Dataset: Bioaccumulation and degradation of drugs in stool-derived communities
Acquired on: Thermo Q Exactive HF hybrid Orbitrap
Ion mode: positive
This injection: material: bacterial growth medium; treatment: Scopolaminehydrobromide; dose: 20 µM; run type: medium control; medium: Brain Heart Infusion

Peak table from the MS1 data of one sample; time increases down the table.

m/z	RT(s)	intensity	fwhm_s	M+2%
247.1112	67	2.8e6	10	-
198.0875	67	5.1e5	6	-
171.0845	68	1.8e6	7	-
152.0707	68	1.4e6	7	-
324.0643	68	1.3e6	5	-
250.0590	68	5.4e5	6	-
234.0850	68	3.4e6	7	-
158.0813	69	4.5e6	4	-
196.0799	69	2.1e6	7	-
153.0660	69	2.1e6	4	-
176.0918	69	1.1e6	4	-
193.0585	69	1.0e6	4	-
105.0662	69	6.7e5	6	-
136.0428	69	6.3e5	5	-
248.1133	69	5.9e5	11	-
84.0448	69	6.8e5	6	-
72.0449	69	4.4e5	8	-
338.1690	69	3.5e5	8	-
166.0976	69	2.9e6	14	-
116.1072	69	7.4e5	7	-
233.1132	69	7.3e5	14	-
494.1342	69	6.3e5	9	-
275.1603	69	4.9e5	15	-
404.1542	69	4.8e5	4	-
445.1809	69	3.7e5	5	-
209.1285	69	3.5e5	11	-
281.1080	69	3.4e5	16	-
267.0775	70	3.1e6	7	-
100.0397	70	1.4e6	6	-
271.1766	70	7.7e5	6	-
251.1756	70	5.9e5	15	-
264.0747	70	4.1e5	7	-
565.5667	70	3.3e5	29	-
111.0920	70	2.8e6	3	-
248.1008	70	2.2e6	7	-
312.0278	70	1.2e6	6	-
129.0660	70	1.0e6	7	-
423.1989	70	6.5e5	5	-
283.1229	70	5.4e5	7	-
190.0976	70	4.2e5	10	-
307.0489	71	1.2e6	5	-
283.0515	71	8.6e5	7	-
314.0903	71	8.4e5	8	-
477.1182	71	7.7e5	4	-
435.2217	71	5.5e5	11	-
117.0661	71	4.8e5	5	-
250.1163	71	8.1e5	7	-
509.2123	71	3.9e5	5	-
268.0810	71	3.7e5	7	-
215.1179	71	1.6e6	8	-
487.2303	71	4.2e5	6	-
61.2742	71	3.8e5	8	-
200.1646	71	3.3e5	33	-
61.2732	72	5.5e5	8	-
156.1384	72	5.0e5	5	-
282.1198	73	4.6e6	8	-
293.1133	73	2.6e6	5	-
263.1240	73	1.6e6	8	-
260.1059	73	1.3e6	9	-
156.1133	73	9.3e5	7	-
311.0735	73	7.1e5	6	-
273.1920	73	3.6e5	7	-
177.1387	73	5.0e5	9	-
218.1540	73	4.5e5	53	-
328.9154	73	4.2e5	13	-
182.0925	73	3.6e5	7	-
95.0607	73	3.4e5	8	-
111.0920	74	4.3e6	6	-
450.1907	74	3.5e5	3	-
284.1031	74	3.4e5	5	-
139.1230	74	1.2e6	7	-
214.1338	74	8.9e5	5	-
150.1108	74	8.2e5	6	-
253.1180	74	7.4e5	14	-
222.0874	74	6.7e5	7	-
295.1110	74	6.4e5	9	-
376.0592	74	5.3e5	7	-
69.0328	74	4.5e5	8	-
278.1863	74	4.3e5	6	-
281.1858	74	4.2e5	5	-
86.0605	74	3.9e6	2	-
120.0810	74	2.4e6	11	-
211.1078	74	1.7e6	11	-
321.1924	74	1.2e6	7	-
446.1956	74	9.6e5	8	-
231.0799	74	5.0e5	6	-
235.1080	74	3.8e5	7	-
127.0391	75	1.3e6	6	-
301.1296	75	4.3e6	9	4
231.1340	75	1.5e6	6	-
239.1391	75	9.1e5	7	-
169.0584	76	1.0e6	4	-
229.1382	76	6.4e5	5	-
242.0221	76	3.3e5	3	-
259.1288	77	5.4e5	13	-
260.1119	77	5.2e5	5	-
548.2425	77	4.5e5	4	-
146.0813	77	4.4e5	8	-
69.0340	77	3.3e5	6	-
689.2262	77	8.1e5	4	-
103.0547	78	5.5e5	8	-
136.0758	78	4.3e5	7	-
76.2885	78	2.7e6	12	-
76.2899	78	1.8e6	12	-
110.0967	78	9.3e5	5	-
132.0657	78	8.0e5	6	-
239.1755	78	6.7e5	11	-
150.0583	78	5.2e5	31	-
303.1474	78	3.8e5	13	-
323.1118	78	3.7e5	8	-
302.6739	78	1.7e6	3	-
305.6454	78	1.7e6	5	-
121.0658	78	1.2e6	6	-
195.1129	78	1.0e6	7	-
687.2279	78	7.2e5	4	-
343.2063	78	7.0e5	11	-
97.0526	78	6.2e5	13	-
70.0656	78	5.8e5	6	-
167.0897	78	5.4e5	9	-
227.0115	78	5.0e5	6	-
144.0656	78	4.6e5	5	-
259.9310	78	3.4e5	8	-
348.1616	79	1.2e6	12	-
171.1492	79	9.1e5	85	-
168.0479	79	4.9e5	7	-
233.1284	79	4.3e5	5	-
140.0530	79	4.1e5	6	-
316.1869	79	1.5e6	18	-
224.0917	79	6.0e5	10	-
364.1849	79	5.6e5	3	-
441.2709	79	5.3e5	4	-
184.1161	79	5.3e5	13	-
108.0811	79	5.1e5	7	-
275.1605	79	4.4e5	5	-
268.0380	79	3.4e5	5	-
181.1336	80	1.8e6	13	-
216.9059	80	8.1e5	9	-
342.2025	80	4.1e6	15	-
223.1441	80	1.6e6	10	-
241.1546	80	1.4e6	11	-
218.9039	80	8.8e5	5	-
159.0918	80	7.7e5	7	-
111.0205	80	7.2e5	2	-
170.1540	80	5.9e5	9	-
271.1656	80	5.7e5	11	-
159.0765	80	4.5e5	10	-
140.0819	80	4.2e5	4	-
202.1062	80	3.9e5	5	-
304.0507	80	1.6e6	3	-
313.1436	80	7.1e5	41	-
168.1213	80	5.4e5	7	-
197.1286	80	4.0e5	2	-
211.1442	80	3.4e5	5	-
139.0948	81	5.5e5	12	-
305.1309	81	5.3e5	4	-
223.1077	81	3.4e5	5	-
180.0881	81	5.1e5	5	-
106.0502	81	3.9e5	3	-
201.1234	82	1.3e6	8	-
158.1177	82	1.1e6	39	-
197.0921	82	8.3e5	7	-
115.0868	82	6.6e5	7	-
184.0969	82	6.0e5	7	-
273.1600	82	5.3e5	4	-
268.1452	82	5.0e5	9	-
338.3427	82	4.5e5	2	-
150.0584	82	4.5e5	5	-
217.1184	82	3.8e5	7	-
338.1697	82	3.6e5	3	-
161.0921	82	2.5e6	5	-
201.1023	82	2.2e6	8	-
428.2586	82	9.1e5	10	-
249.0848	82	8.9e5	4	-
251.1029	82	8.1e5	7	-
288.1953	82	6.2e5	5	-
305.2526	82	5.8e5	7	-
255.1343	82	4.8e5	4	-
403.9722	82	3.7e5	2	-
252.1093	82	3.1e6	6	-
118.0654	82	2.1e6	52	-
136.0619	82	6.5e5	10	-
257.1134	82	5.0e5	7	-
228.0850	82	4.9e5	7	-
94.0655	82	4.2e5	11	-
397.2446	83	5.4e5	13	-
125.1075	83	9.8e5	7	-
121.0655	83	8.5e5	3	-
169.1336	83	8.4e5	9	-
253.1911	83	5.3e5	5	-
140.9958	83	3.4e5	8	-
427.2552	84	3.6e6	10	-
507.1176	84	6.1e5	5	-
449.2372	84	5.4e5	9	-
143.0816	84	4.0e5	5	-
322.0483	84	1.4e6	6	-
304.0577	84	3.9e6	5	-
121.0658	84	1.1e6	4	-
103.0548	84	6.8e5	5	-
250.0590	85	5.4e5	7	-
303.6699	85	4.0e5	10	-
492.1178	85	9.2e5	4	-
193.1337	85	8.7e5	12	-
304.2523	86	3.9e6	9	-
304.1276	86	2.8e6	11	-
304.0518	86	2.8e6	4	-
304.1218	86	2.7e6	7	-
304.1922	86	2.2e6	5	-
316.1292	86	1.7e6	6	-
305.1784	86	1.3e6	12	-
235.0885	86	5.1e5	7	-
299.0323	86	4.9e5	6	-
254.1019	86	4.6e5	3	-
390.2026	86	3.7e5	7	-
246.1123	86	8.1e5	12	-
305.6558	86	4.6e5	7	-
304.2461	87	2.1e6	5	-
83.0608	87	7.2e5	4	-
196.0798	87	4.6e5	6	-
312.0279	87	1.2e6	6	-
96.0447	87	4.5e5	18	-
353.0548	87	3.8e5	5	-
84.0812	87	1.7e6	19	-
487.2108	87	1.3e6	4	-
213.1003	87	6.5e5	8	-
290.1747	87	3.9e5	6	-
253.1451	87	3.4e5	2	-
234.0850	88	4.2e6	8	-
76.0391	88	3.9e6	3	-
195.0765	88	3.9e6	7	-
142.0976	88	5.6e5	8	-
430.2659	88	5.6e5	10	-
92.0373	88	4.8e5	27	-
219.1058	88	3.8e5	4	-
445.1805	88	3.5e5	2	-
84.0449	88	3.8e5	20	-
125.0711	89	3.7e6	11	-
128.0820	89	2.6e6	7	-
215.1024	89	1.5e6	7	-
435.2215	89	1.1e6	7	-
127.0615	89	7.1e5	6	-
240.0841	89	5.2e5	3	-
128.0456	89	3.3e5	6	-
194.1541	89	1.8e6	114	-
206.0458	89	1.6e6	7	-
413.2395	89	1.5e6	6	-
248.1023	89	1.1e6	10	-
110.0352	89	9.2e5	6	-
395.1597	89	7.2e5	4	-
158.1540	89	5.8e5	20	-
565.5668	89	3.4e5	11	-
218.1023	89	3.9e6	5	-
312.1343	89	2.1e6	8	-
200.0918	89	1.3e6	10	-
267.0775	89	1.1e6	9	-
222.0198	89	9.4e5	7	-
307.1501	89	6.4e5	9	-
417.1416	89	4.9e5	3	-
144.0656	89	4.3e5	10	-
222.0874	89	4.1e5	5	-
202.1802	89	4.1e5	9	-
338.3421	89	3.9e5	15	-
127.0391	90	9.3e5	7	-
186.0761	90	6.1e5	7	-
311.0737	90	3.7e5	5	-
178.0975	90	1.4e6	8	-
225.1598	90	1.2e6	12	-
218.0847	91	9.7e5	9	-
572.3079	91	7.0e5	7	-
207.1242	91	6.5e5	48	-
230.1401	91	5.4e5	33	-
537.5356	91	3.8e5	14	-
287.1635	91	5.4e5	6	-
181.0608	92	1.1e6	7	-
198.0874	92	7.3e5	7	-
105.0701	92	2.7e6	1	-
142.1227	92	1.1e6	9	-
229.1223	92	8.9e5	6	-
154.0499	92	3.4e5	6	-
104.1073	93	4.0e6	6	-
130.0864	93	3.5e6	9	-
154.0863	93	2.7e6	8	-
290.1534	93	1.8e6	7	-
118.1229	93	1.5e6	7	-
190.1074	93	1.2e6	7	-
426.1906	93	7.4e5	5	-
150.0914	93	6.8e5	15	-
71.0860	93	3.4e5	8	-
61.2732	93	3.3e5	7	-
268.1486	93	3.3e5	9	-
230.0482	94	1.3e6	5	-
172.0968	94	5.2e5	11	-
94.0655	94	3.2e6	2	-
191.0485	94	3.0e6	6	6
267.1453	94	2.6e6	9	-
230.1024	94	1.4e6	16	-
181.0972	94	1.3e6	8	-
332.2002	94	8.4e5	4	-
89.1158	94	7.6e5	10	-
134.0965	94	5.3e5	4	-
273.1236	94	4.0e5	4	-
558.2921	94	3.7e5	9	-
121.0762	94	2.0e6	5	-
154.0975	94	1.8e6	5	-
145.0761	94	1.4e6	5	-
101.1077	94	1.1e6	7	-
130.1228	94	9.4e5	6	-
366.1849	94	6.7e5	3	-
433.1753	94	3.5e5	5	-
228.1959	94	3.5e5	15	-
263.1503	95	3.8e5	14	-
269.1609	95	3.3e5	8	-
224.9958	95	4.2e5	8	-
319.1185	96	2.9e6	3	-
237.1598	96	1.4e6	7	-
380.1500	96	1.3e6	4	-
98.0968	96	1.2e6	7	-
144.1020	96	9.8e5	10	-
257.1283	96	9.2e5	7	-
225.1234	96	8.8e5	7	-
259.1441	96	7.6e5	14	-
373.2449	96	6.4e5	4	-
248.1128	96	5.5e5	11	-
215.9956	96	5.4e5	4	-
235.1079	96	3.9e5	7	-
310.1764	96	3.4e5	7	-
74.0969	96	4.4e6	3	-
94.0655	96	4.2e6	3	-
148.0969	96	3.1e6	9	-
211.1078	96	1.8e6	4	-
417.0957	96	1.0e6	4	-
228.1343	96	6.0e5	8	-
185.0921	96	5.9e5	7	-
361.1737	96	4.8e5	3	-
135.6175	96	3.5e5	2	-
256.1181	96	3.3e5	10	-
623.3403	96	7.8e5	7	-
88.0761	96	5.5e5	17	-
539.1799	96	5.4e5	5	-
350.1691	96	4.5e5	7	-
315.1453	97	1.2e6	6	-
244.1182	97	3.3e5	14	-
463.2415	97	2.2e6	3	-
209.1285	97	1.1e6	7	-
374.1747	97	8.7e5	5	-
235.9868	97	7.4e5	4	-
439.2555	97	6.5e5	7	-
287.0698	97	4.5e5	5	-
315.1705	97	4.0e5	6	-
250.1287	97	3.9e5	7	-
374.2288	97	3.3e5	10	-
141.1023	98	2.5e6	6	-
140.0819	98	2.0e6	5	-
195.1493	98	1.7e6	7	-
338.0799	98	1.4e6	5	-
570.3138	98	1.3e6	4	-
277.0133	98	1.0e6	5	-
232.1446	98	9.9e5	7	-
119.0354	98	9.1e5	8	-
343.0589	98	8.8e5	6	-
155.1179	98	7.8e5	6	-
271.1660	98	7.8e5	15	-
364.2231	98	7.5e5	3	-
288.1917	98	7.3e5	6	-
360.2132	98	6.5e5	7	-
345.2133	98	5.6e5	4	-
376.1868	98	5.6e5	9	-
188.1646	98	4.7e5	8	-
236.1646	98	4.6e5	4	-
60.7838	98	4.0e5	6	-
379.1067	98	3.8e5	4	-
592.2955	98	3.7e5	5	-
97.0400	98	3.3e5	19	-
84.0812	98	2.4e6	9	-
507.2432	98	1.3e6	4	-
384.0855	98	6.1e5	7	-
60.7829	98	5.9e5	6	-
302.1711	98	4.7e5	11	-
204.0868	98	4.2e5	8	-
117.0661	98	4.1e5	5	-
176.1071	98	3.5e5	4	-
60.0450	98	3.9e6	3	-
227.1502	98	1.3e6	5	-
107.0706	98	8.3e5	95	-
284.1606	98	7.9e5	7	-
154.1057	98	5.9e5	8	-
136.5074	98	5.6e5	4	-
116.1072	98	5.5e5	8	-
135.6183	98	5.0e5	3	-
331.2244	98	3.6e5	5	-
781.3067	99	3.6e5	3	-
354.1346	99	3.5e6	3	-
97.0764	99	2.8e6	4	-
195.1130	99	2.3e6	4	-
136.0669	99	2.2e6	4	-
165.1024	99	1.6e6	6	-
428.2145	99	1.3e6	3	-
136.0513	99	1.1e6	6	-
265.1173	99	7.3e5	6	-
538.3238	99	4.9e5	4	-
138.0686	99	4.1e5	6	-
